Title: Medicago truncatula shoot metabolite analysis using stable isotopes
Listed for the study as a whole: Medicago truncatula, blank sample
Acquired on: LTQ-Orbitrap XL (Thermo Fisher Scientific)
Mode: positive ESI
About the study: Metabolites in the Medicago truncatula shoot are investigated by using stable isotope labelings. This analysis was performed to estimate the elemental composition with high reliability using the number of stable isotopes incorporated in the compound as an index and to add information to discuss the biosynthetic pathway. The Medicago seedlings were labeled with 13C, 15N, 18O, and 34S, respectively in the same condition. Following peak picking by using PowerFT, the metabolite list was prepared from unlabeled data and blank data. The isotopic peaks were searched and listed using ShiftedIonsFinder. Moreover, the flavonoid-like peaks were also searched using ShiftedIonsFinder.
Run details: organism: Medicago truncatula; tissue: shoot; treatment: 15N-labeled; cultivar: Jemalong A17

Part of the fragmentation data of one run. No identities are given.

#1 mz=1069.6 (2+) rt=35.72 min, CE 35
405.5 9
423.4 45
441.3 10
549.0 6
567.0 48
581.4 41
584.9 29
599.3 11
725.1 100
731.0 28
742.0 6
743.0 71
760.5 15
761.2 19
889.0 8
907.0 14
922.2 10
923.0 51

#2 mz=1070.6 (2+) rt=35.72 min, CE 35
423.3 39
424.5 23
566.5 35
567.2 29
581.2 60
599.3 24
725.2 100
742.5 33
743.2 15
779.5 25
823.8 30
905.0 27
922.8 43
960.6 26
1020.0 15
1026.7 23
1041.7 19
1052.6 30

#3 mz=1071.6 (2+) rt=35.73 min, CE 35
397.5 21
642.3 34
688.4 30
713.2 9
730.5 29
753.8 16
817.4 18
872.5 30
909.2 100
941.6 6
981.6 9
983.4 18
1011.4 8
1025.4 28
1043.0 37

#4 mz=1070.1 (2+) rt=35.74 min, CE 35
407.6 36
445.5 26
563.3 24
581.4 26
647.1 25
668.8 14
725.1 37
742.5 12
763.0 24
773.4 22
899.2 14
938.1 18
1007.7 30
1023.5 17
1051.6 60
1294.1 100
1297.8 42
1946.8 16

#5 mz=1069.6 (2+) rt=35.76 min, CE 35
405.4 11
423.3 42
567.0 58
581.3 43
584.5 11
585.1 21
599.4 11
724.6 12
725.2 100
731.2 20
742.3 15
743.0 75
760.6 19
761.3 11
888.9 8
907.1 13
922.3 15
923.0 45

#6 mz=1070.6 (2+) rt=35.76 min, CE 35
405.6 59
423.4 93
454.9 24
548.8 31
567.2 41
581.3 100
585.1 26
724.6 53
725.2 29
727.7 27
739.6 34
772.3 26
889.7 24
907.0 48
907.8 35
923.1 50
972.6 24
1051.6 33

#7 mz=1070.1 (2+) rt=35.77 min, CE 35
423.4 45
471.2 13
501.0 21
525.7 33
555.4 11
567.1 40
581.6 27
725.1 61
743.0 100
811.7 33
851.5 18
907.0 41
946.9 13
965.2 33
981.2 19
1034.5 18
1052.0 15
1439.7 36

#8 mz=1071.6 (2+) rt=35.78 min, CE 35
445.3 20
475.4 26
737.4 28
800.5 32
802.3 20
867.4 35
879.8 21
885.7 100
897.2 20
923.8 30
931.7 30
949.7 24
957.6 20
995.9 75
1035.7 57
1053.4 44
1161.3 18
1486.7 27

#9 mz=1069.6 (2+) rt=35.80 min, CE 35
405.5 9
423.4 43
441.2 6
549.1 8
566.5 10
567.1 50
581.4 44
584.6 11
585.3 16
599.2 10
713.3 8
725.0 100
731.1 27
742.9 73
760.9 24
889.1 6
907.0 18
922.9 89

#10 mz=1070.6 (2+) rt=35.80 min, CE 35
423.3 32
441.5 14
566.3 30
567.1 27
581.3 39
707.1 15
726.4 51
743.0 48
745.5 27
784.6 13
907.3 20
923.1 100
968.2 48
1007.5 29
1049.4 14
1051.5 17
1060.0 55
1336.6 15

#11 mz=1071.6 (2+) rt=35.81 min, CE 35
484.3 53
496.7 100
533.2 38
781.5 27
817.0 25
858.3 42
895.6 60
903.1 23
909.9 32
920.6 44
925.2 45
929.6 46
943.2 28
949.6 26
990.1 32
1025.0 43
1027.5 30
1053.6 44

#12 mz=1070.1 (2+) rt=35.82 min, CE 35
309.0 8
405.5 9
423.5 26
566.7 8
581.4 27
725.2 60
729.9 9
731.3 13
743.0 53
760.5 12
907.0 22
923.0 100
952.2 8
953.0 16
993.6 9
1025.6 8
1026.2 8
1051.4 17

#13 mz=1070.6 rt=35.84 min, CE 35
423.5 46
567.1 53
581.5 29
585.2 39
587.0 14
599.1 9
725.1 100
726.1 9
731.1 31
743.0 73
773.1 8
912.5 8
922.7 47
923.4 84
947.8 9
985.7 17
1025.6 8
1051.1 11

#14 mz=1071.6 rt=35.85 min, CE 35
347.3 10
385.3 12
471.3 64
483.6 26
565.0 27
591.6 19
691.4 27
791.7 16
823.4 23
909.7 68
917.7 33
923.5 28
924.9 19
940.8 13
983.4 100
995.3 74
1025.2 57
1053.3 58

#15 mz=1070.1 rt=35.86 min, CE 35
365.5 6
423.3 32
549.2 7
566.9 18
581.2 10
584.9 10
599.2 22
616.9 10
663.0 6
725.0 53
731.3 4
742.9 9
787.6 5
906.7 6
907.4 7
923.2 100
940.0 6
1050.8 7

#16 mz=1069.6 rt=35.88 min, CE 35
405.5 6
423.4 29
567.0 33
581.3 25
585.2 11
599.2 6
725.1 59
731.1 13
742.8 34
760.5 5
761.1 6
907.0 6
923.1 100

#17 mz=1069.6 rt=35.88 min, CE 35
423.4 40
567.0 43
580.9 6
581.5 37
584.9 11
725.0 48
725.8 8
731.2 6
742.4 12
743.3 24
744.8 5
761.0 9
835.2 7
906.7 15
923.1 100
924.0 5
1025.8 10
1026.6 5

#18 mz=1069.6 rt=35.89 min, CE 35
341.1 7
496.3 23
747.5 25
753.3 8
763.1 34
799.5 14
900.5 37
949.8 28
979.4 8
1025.4 100
1035.5 36
1053.6 34

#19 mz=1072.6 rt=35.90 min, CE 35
498.6 19
889.1 42
983.9 100
1025.3 44

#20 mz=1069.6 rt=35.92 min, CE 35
405.5 7
423.5 25
441.2 5
567.0 33
581.4 26
585.2 9
599.4 5
724.6 8
725.2 46
731.1 12
743.1 29
760.9 8
923.0 100

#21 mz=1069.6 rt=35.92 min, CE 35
405.4 8
423.4 33
441.3 4
549.0 6
567.0 37
581.3 19
584.7 14
585.4 7
599.2 6
725.2 61
731.1 14
742.4 13
743.1 14
760.7 7
907.0 14
923.0 100

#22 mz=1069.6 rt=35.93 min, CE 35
574.9 44
635.4 28
817.6 33
847.5 100
867.7 20
915.6 42
921.3 81
1053.3 38

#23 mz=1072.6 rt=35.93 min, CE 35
910.8 32
946.6 100
1012.5 43

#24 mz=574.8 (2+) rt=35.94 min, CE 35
263.4 6
313.4 4
317.4 5
319.3 13
370.8 4
491.1 5
511.5 6
554.4 100
557.2 5
565.3 5

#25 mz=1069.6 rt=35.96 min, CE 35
405.5 4
423.3 30
548.8 4
567.0 41
581.3 35
584.4 7
585.3 7
599.4 5
725.1 60
731.1 7
742.3 6
743.1 31
761.0 16
907.0 11
922.3 12
923.1 100
1050.7 5
1051.4 5

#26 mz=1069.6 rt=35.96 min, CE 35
464.3 24
497.1 36
559.3 13
645.5 42
747.5 64
834.6 100
873.5 24
936.7 65
1053.7 8

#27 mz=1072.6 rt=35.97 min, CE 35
424.2 100
953.9 17
1054.4 28

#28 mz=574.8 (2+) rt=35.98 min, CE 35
501.7 5
523.9 6
529.4 6
554.3 100
556.3 5
574.6 15

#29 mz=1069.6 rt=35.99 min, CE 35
405.5 5
423.4 32
441.3 4
566.9 27
581.3 30
585.0 14
599.2 5
724.5 5
725.2 54
731.1 14
742.4 5
743.0 31
760.6 4
907.1 5
923.0 100

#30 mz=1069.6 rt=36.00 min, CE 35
365.4 6
405.5 7
423.5 34
566.4 11
567.1 31
581.4 32
585.1 15
599.3 10
724.6 14
725.3 57
731.2 8
742.3 8
743.1 53
761.0 17
906.2 8
907.1 13
923.0 100
1050.8 7

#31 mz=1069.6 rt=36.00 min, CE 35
441.3 100
497.2 33
713.2 8
815.2 39
817.4 18
819.6 35
842.0 20
969.3 36
969.9 25
982.9 16
997.6 25
1025.4 15
1027.6 43
1053.6 77

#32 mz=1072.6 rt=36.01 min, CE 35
830.5 42
848.9 100
914.4 36
973.5 11
1037.3 14
1054.9 31

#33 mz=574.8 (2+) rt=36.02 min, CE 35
318.3 5
511.1 5
554.4 100
556.4 7
574.6 4

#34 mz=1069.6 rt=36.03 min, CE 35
405.4 5
423.4 27
441.3 5
549.1 5
566.9 29
581.4 28
584.5 5
585.1 9
599.3 5
725.1 53
731.2 11
742.4 6
743.0 29
760.8 10
907.0 7
923.1 100

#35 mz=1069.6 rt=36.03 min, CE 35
405.5 7
423.2 28
567.0 32
581.4 34
585.0 10
725.1 57
731.2 7
742.5 13
743.2 26
760.9 17
888.7 5
893.2 5
907.1 4
923.1 100
1051.0 9

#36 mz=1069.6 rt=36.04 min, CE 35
635.5 76
727.0 54
802.5 44
823.3 68
879.4 19
909.5 53
911.6 63
985.4 28
1025.6 57
1030.0 100

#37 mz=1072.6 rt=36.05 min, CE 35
625.4 52
752.6 12
818.4 94
887.0 26
1002.5 100
1026.6 25
1044.8 67

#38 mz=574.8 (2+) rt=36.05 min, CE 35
263.4 7
313.3 4
318.1 5
342.5 4
401.3 6
433.7 5
476.5 7
500.0 10
512.3 5
554.3 100
557.3 11
564.7 6
574.5 4
746.5 6

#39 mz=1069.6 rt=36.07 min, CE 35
405.5 7
423.4 30
424.5 6
567.0 23
581.2 18
585.1 13
705.5 7
725.1 49
726.1 9
728.7 7
731.0 9
742.9 13
760.3 8
761.1 8
907.1 11
923.0 100
923.8 9
1051.2 9

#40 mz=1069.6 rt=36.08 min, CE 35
621.3 36
744.7 41
757.6 22
802.1 57
809.7 20
881.8 34
885.6 37
895.7 79
910.1 58
984.6 21
995.8 100
1019.7 7
1025.6 56
1035.4 19

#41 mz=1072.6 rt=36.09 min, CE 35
748.5 62
895.9 69
910.6 10
929.5 96
950.0 31
998.2 17
1010.6 42
1025.5 100
1026.2 13
1028.9 38
1054.2 16

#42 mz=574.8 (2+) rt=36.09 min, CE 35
205.0 8
296.3 4
337.2 5
511.5 6
518.9 4
542.5 4
554.4 100
556.5 8
557.4 11
574.4 12

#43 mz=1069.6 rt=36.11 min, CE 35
405.5 5
423.5 24
441.2 4
549.0 5
566.9 31
581.4 24
585.1 11
599.4 6
725.1 55
731.0 11
742.9 26
761.0 8
907.1 4
923.0 100

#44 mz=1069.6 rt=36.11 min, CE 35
405.4 7
423.4 24
441.2 6
566.8 24
567.5 8
581.2 38
585.0 16
724.7 13
725.3 63
731.2 20
743.0 26
761.1 20
888.9 12
893.4 8
907.1 6
923.1 100
1026.1 7
1044.8 6

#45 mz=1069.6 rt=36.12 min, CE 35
497.4 45
613.3 55
672.6 31
769.5 50
844.0 37
925.8 35
928.3 34
943.6 31
945.6 100
949.6 36
951.6 64
953.2 63
995.5 85
1025.6 83
1027.7 96
1032.9 34
1037.5 32
1053.8 24

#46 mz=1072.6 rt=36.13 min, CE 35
662.3 47
665.6 43
705.6 48
796.8 53
844.5 16
852.3 36
887.3 27
889.9 40
892.3 27
917.6 24
925.9 29
927.2 52
944.2 100
970.5 26
986.7 37
1014.5 94
1054.8 41

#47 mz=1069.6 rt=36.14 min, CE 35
405.4 7
423.3 33
567.0 34
581.3 28
585.1 15
599.3 6
725.1 63
731.1 12
743.0 34
760.9 9
906.9 7
922.5 16
923.1 100

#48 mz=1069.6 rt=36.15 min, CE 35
405.5 7
423.4 31
441.3 7
549.2 5
566.9 42
581.4 40
584.4 6
585.4 10
599.2 6
725.1 60
731.0 10
743.1 35
760.9 10
888.7 5
906.7 7
922.4 18
923.2 100
1050.7 5

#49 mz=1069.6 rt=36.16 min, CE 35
545.2 12
647.2 19
699.4 13
745.2 23
747.1 20
758.7 34
797.5 28
839.7 11
909.6 12
924.4 24
943.5 23
945.6 100
947.0 15
970.5 21
985.5 24
1025.7 20
1027.5 35
1053.5 46

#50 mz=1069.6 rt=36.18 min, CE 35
405.5 5
423.4 27
566.4 4
567.1 30
581.4 25
585.0 12
724.6 9
725.2 51
731.2 10
742.3 5
743.0 27
761.0 7
907.0 6
923.0 100

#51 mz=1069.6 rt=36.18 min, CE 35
360.8 6
423.4 40
441.3 7
567.0 59
581.3 20
585.1 43
599.5 10
725.0 54
731.1 8
743.0 39
748.1 9
760.9 27
761.5 7
884.5 6
906.9 10
923.1 100
1051.4 8
1052.2 8

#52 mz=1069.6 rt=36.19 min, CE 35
453.3 32
496.4 81
599.9 48
651.0 40
673.7 56
753.3 51
755.3 28
774.4 56
899.8 43
923.7 40
969.8 43
991.7 41
995.9 66
1019.2 100
1025.2 91
1025.9 34
1027.7 93
1053.2 77

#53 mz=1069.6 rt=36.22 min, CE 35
405.4 5
423.4 27
441.2 5
566.4 6
567.1 28
581.4 26
585.1 11
599.3 6
725.1 55
731.0 12
742.4 7
743.0 27
760.9 11
907.2 4
922.4 9
923.2 100

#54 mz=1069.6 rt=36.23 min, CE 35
421.0 28
476.2 20
489.4 24
519.5 18
756.2 16
787.4 19
804.5 13
839.4 44
885.7 56
891.1 23
909.7 48
967.8 17
972.3 49
985.8 100
1009.3 18
1027.3 51
1039.6 38
1053.8 18

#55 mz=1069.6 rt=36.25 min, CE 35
405.5 7
423.3 28
441.3 4
549.2 4
567.0 36
581.3 27
585.1 14
599.4 5
725.1 56
731.0 14
742.3 4
742.9 31
760.4 5
761.1 6
922.4 9
923.1 100

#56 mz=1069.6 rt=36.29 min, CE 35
405.4 7
423.3 29
441.2 5
549.1 4
567.0 33
581.3 26
585.0 13
599.4 6
725.0 57
731.0 13
742.3 7
743.1 28
761.0 8
906.8 6
922.4 5
923.2 100

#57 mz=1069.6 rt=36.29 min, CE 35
606.5 15
646.2 7
675.5 29
699.7 85
703.2 54
720.4 19
724.7 59
746.3 34
752.8 38
796.3 10
897.7 14
907.5 13
912.0 55
967.7 49
1025.4 96
1051.7 24
1052.5 100

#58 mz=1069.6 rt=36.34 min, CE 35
352.5 13
450.1 54
461.3 29
506.1 12
662.5 17
691.7 31
711.5 13
718.6 68
719.3 23
726.4 25
759.5 19
789.6 13
889.3 11
967.7 15
969.4 22
1007.6 75
1026.4 100
1039.7 12

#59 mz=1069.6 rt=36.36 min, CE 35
405.5 6
423.4 25
441.3 4
567.0 31
581.3 28
585.0 12
599.2 5
724.6 10
725.2 45
731.1 13
743.1 30
761.0 9
907.1 5
923.0 100

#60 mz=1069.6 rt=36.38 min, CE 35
493.6 31
496.3 14
684.4 38
711.0 31
752.2 54
762.2 22
810.5 22
838.7 18
890.4 53
901.7 27
921.7 52
934.0 15
968.7 91
984.6 100
986.0 59
994.8 26
1012.7 14
1026.7 26
